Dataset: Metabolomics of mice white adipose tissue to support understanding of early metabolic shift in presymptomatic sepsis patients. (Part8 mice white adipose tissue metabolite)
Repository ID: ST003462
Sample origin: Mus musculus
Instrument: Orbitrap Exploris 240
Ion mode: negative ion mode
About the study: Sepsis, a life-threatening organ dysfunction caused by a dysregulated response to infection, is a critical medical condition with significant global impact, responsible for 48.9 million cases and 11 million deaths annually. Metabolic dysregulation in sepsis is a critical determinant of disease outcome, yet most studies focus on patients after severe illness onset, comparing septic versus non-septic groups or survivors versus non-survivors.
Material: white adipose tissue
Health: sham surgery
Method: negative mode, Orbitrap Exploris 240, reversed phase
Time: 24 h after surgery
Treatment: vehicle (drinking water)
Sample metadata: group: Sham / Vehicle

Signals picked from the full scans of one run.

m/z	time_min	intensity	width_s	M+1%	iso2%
233.931	4.24	1.8e5	28	6	-
248.904	4.24	1.1e5	19	-	-
352.854	4.24	6.7e4	21	-	-
217.119	4.25	1.4e5	4	14	-
257.914	4.27	9.9e4	20	-	-
234.927	4.27	8.4e4	6	-	-
239.903	4.28	2.0e5	52	-	-
234.956	4.28	7.2e4	3	-	-
380.886	4.28	7.2e4	3	-	-
279.954	4.28	6.5e4	3	-	-
285.909	4.28	4.8e4	19	-	-
397.889	4.28	4.0e4	3	-	-
229.874	4.29	2.2e5	22	-	-
117.019	4.30	6.3e4	4	-	-
286.189	4.30	5.2e4	3	-	-
231.871	4.31	8.2e4	18	-	-
265.851	4.32	4.7e4	11	-	-
219.845	4.34	1.7e5	12	-	-
498.784	4.34	4.7e4	13	26	-
326.830	4.35	1.2e5	6	14	41
482.790	4.35	4.9e4	6	33	-
155.874	4.36	2.0e5	11	-	-
157.872	4.36	1.4e5	6	-	-
656.715	4.36	6.9e4	6	29	-
453.786	4.36	6.7e4	19	-	-
159.869	4.36	3.7e4	6	-	-
137.036	4.37	2.0e5	4	-	-
248.887	4.37	6.0e4	8	-	-
371.006	4.38	8.3e4	2	-	-
272.089	4.38	6.1e4	3	-	-
320.065	4.38	5.8e4	3	-	-
226.083	4.39	6.9e4	3	-	-
362.042	4.39	4.8e4	3	-	-
262.087	4.39	4.4e4	3	-	-
352.013	4.39	3.7e4	3	-	-
325.997	4.41	1.8e5	3	-	-
267.099	4.41	1.3e5	3	-	-
360.965	4.41	7.8e4	4	-	-
315.968	4.41	7.3e4	3	-	-
370.994	4.41	7.3e4	3	-	-
483.928	4.41	6.9e4	3	-	-
314.960	4.41	6.8e4	3	-	-
425.922	4.41	5.1e4	4	-	-
352.934	4.41	4.6e4	4	-	-
396.919	4.41	4.3e4	3	-	-
392.977	4.41	3.8e4	4	-	-
304.932	4.41	3.6e4	3	-	-
350.937	4.42	6.4e4	4	-	-
340.908	4.42	4.2e4	4	-	-
342.905	4.42	3.9e4	4	-	-
286.188	4.43	2.3e5	3	-	-
624.992	4.43	4.3e4	3	-	-
98.907	4.43	3.7e4	11	-	-
205.065	4.44	7.4e4	4	-	-
211.918	4.45	5.6e4	6	-	-
210.885	4.45	4.5e4	11	-	-
168.836	4.45	4.4e4	11	-	-
172.830	4.45	4.0e4	11	-	-
163.929	4.45	3.9e4	5	-	-
212.882	4.45	3.5e4	4	-	-
162.839	4.47	2.6e5	12	-	-
219.081	4.47	2.1e5	3	-	-
136.863	4.47	1.2e5	11	-	-
221.842	4.47	1.2e5	4	-	-
187.861	4.47	8.1e4	4	-	-
182.897	4.47	7.1e4	13	-	-
170.833	4.47	7.0e4	11	-	-
183.848	4.47	6.8e4	4	-	-
257.819	4.47	5.6e4	4	-	-
189.858	4.47	5.3e4	4	-	-
267.146	4.47	5.2e4	3	-	-
153.900	4.47	4.7e4	4	-	-
364.003	4.47	4.5e4	3	-	-
240.855	4.47	3.8e4	4	-	-
353.974	4.47	3.7e4	3	-	-
116.928	4.49	1.5e5	4	-	-
445.981	4.49	7.5e4	3	-	-
386.241	4.49	6.6e4	2	-	-
232.931	4.50	1.5e5	3	15	-
343.995	4.50	1.5e5	5	13	-
188.941	4.50	1.4e5	3	15	-
332.146	4.50	1.2e5	3	-	-
143.952	4.50	6.7e4	3	-	-
157.931	4.50	6.6e4	3	-	-
111.009	4.50	6.1e4	2	-	-
664.057	4.51	2.2e5	3	-	-
633.127	4.51	1.7e5	3	22	-
764.990	4.51	9.3e4	3	35	49
103.040	4.51	8.2e4	6	-	-
229.937	4.51	8.1e4	3	-	-
649.094	4.51	7.8e4	3	-	-
175.942	4.51	6.6e4	5	-	-
687.046	4.51	6.6e4	3	-	-
185.947	4.51	6.5e4	3	-	-
299.919	4.51	6.2e4	5	-	-
669.061	4.51	5.5e4	3	-	-
186.934	4.51	3.9e4	4	-	-
673.072	4.51	3.7e4	3	-	-
237.934	4.53	9.2e4	3	-	-
247.962	4.53	9.1e4	3	-	-
227.905	4.54	4.8e4	5	-	-
229.902	4.54	3.9e4	4	-	-
133.906	4.55	6.1e4	3	-	-
265.019	4.56	2.5e5	3	-	-
248.925	4.56	2.1e5	5	6	72
313.959	4.56	1.6e5	3	-	-
286.928	4.56	1.3e5	3	-	-
276.899	4.56	1.1e5	3	-	-
108.020	4.56	9.4e4	3	-	-
303.930	4.56	8.5e4	3	-	-
152.023	4.56	7.3e4	3	-	-
250.951	4.56	6.7e4	3	-	-
278.896	4.56	6.3e4	3	-	-
318.939	4.56	5.1e4	3	-	-
396.881	4.56	4.5e4	3	-	-
337.960	4.56	4.5e4	3	-	-
288.925	4.56	3.8e4	3	-	-
150.018	4.56	3.7e4	2	-	-
199.899	4.57	1.2e5	3	-	-
161.850	4.57	8.4e4	5	-	-
223.902	4.57	8.1e4	5	-	-
248.904	4.57	7.8e4	5	-	-
293.885	4.57	7.7e4	3	-	-
153.913	4.57	7.6e4	16	-	-
303.913	4.57	7.4e4	5	-	-
226.901	4.57	4.9e4	5	-	-
258.146	4.58	1.5e5	2	-	-
362.051	4.58	6.5e4	2	-	-
295.094	4.59	1.5e5	3	-	-
281.114	4.59	1.3e5	3	-	-
231.135	4.61	2.5e5	3	13	-
403.904	4.61	2.1e5	2	-	-
342.987	4.61	2.0e5	2	-	-
359.031	4.61	1.9e5	3	-	-
405.901	4.61	1.8e5	3	-	-
200.056	4.61	1.5e5	2	-	-
371.921	4.61	1.4e5	2	-	-
365.932	4.61	1.0e5	3	-	-
390.933	4.61	9.4e4	3	-	-
385.989	4.61	9.2e4	2	-	-
488.918	4.61	9.0e4	3	-	-
375.960	4.61	8.1e4	2	-	-
383.990	4.61	8.1e4	2	-	-
302.045	4.61	6.9e4	2	-	-
400.962	4.61	6.5e4	2	-	-
445.943	4.61	6.4e4	2	-	-
455.973	4.61	5.9e4	2	-	-
331.036	4.61	5.6e4	2	-	-
111.020	4.61	5.4e4	3	-	-
392.930	4.61	3.8e4	2	-	-
394.946	4.61	3.6e4	2	-	-
219.081	4.62	1.6e5	3	-	-
336.060	4.62	1.2e5	3	-	-
429.986	4.64	1.3e5	3	-	-
428.978	4.64	6.3e4	2	-	-
575.916	4.64	4.7e4	2	-	-
276.102	4.65	5.1e4	3	-	-
611.717	4.65	3.7e4	11	-	-
207.837	4.67	2.6e5	3	-	-
123.902	4.67	1.1e5	11	-	-
219.863	4.67	9.7e4	9	-	-
163.847	4.67	9.6e4	4	-	-
238.875	4.67	7.2e4	9	-	-
252.916	4.67	5.5e4	9	-	-
656.715	4.67	5.4e4	10	-	-
189.870	4.67	5.0e4	9	-	-
201.889	4.67	4.5e4	3	-	-
246.965	4.67	4.0e4	9	-	-
242.887	4.67	3.7e4	9	-	-
239.903	4.69	2.1e5	16	-	-
92.920	4.69	5.5e4	7	-	-
169.907	4.69	3.7e4	9	-	-
444.930	4.70	1.8e5	3	-	-
274.859	4.70	7.6e4	203	-	-
271.059	4.70	7.1e4	2	-	-
212.882	4.70	4.4e4	26	-	-
368.992	4.70	4.1e4	3	-	-
379.021	4.70	4.0e4	3	-	-
280.104	4.70	3.9e4	3	-	-
464.988	4.71	2.4e5	3	-	-
565.921	4.71	1.6e5	3	-	-
454.959	4.71	1.6e5	3	-	-
446.927	4.71	1.0e5	3	-	-
257.914	4.71	9.0e4	17	-	-
409.961	4.71	8.2e4	3	-	-
388.053	4.71	6.4e4	3	-	-
487.978	4.71	5.9e4	3	-	-
555.892	4.71	5.1e4	3	-	-
460.993	4.71	3.7e4	3	-	-
338.859	4.72	8.6e4	28	-	-
258.182	4.72	7.1e4	3	-	-
335.862	4.72	4.4e4	12	-	-
185.884	4.72	4.1e4	16	-	-
157.872	4.73	2.2e5	9	-	-
163.929	4.73	6.0e4	10	-	-
159.869	4.73	5.1e4	7	-	-
213.915	4.73	4.1e4	8	-	-
126.881	4.74	2.6e5	12	4	-
326.830	4.74	1.5e5	10	13	36
189.858	4.74	1.0e5	8	-	-
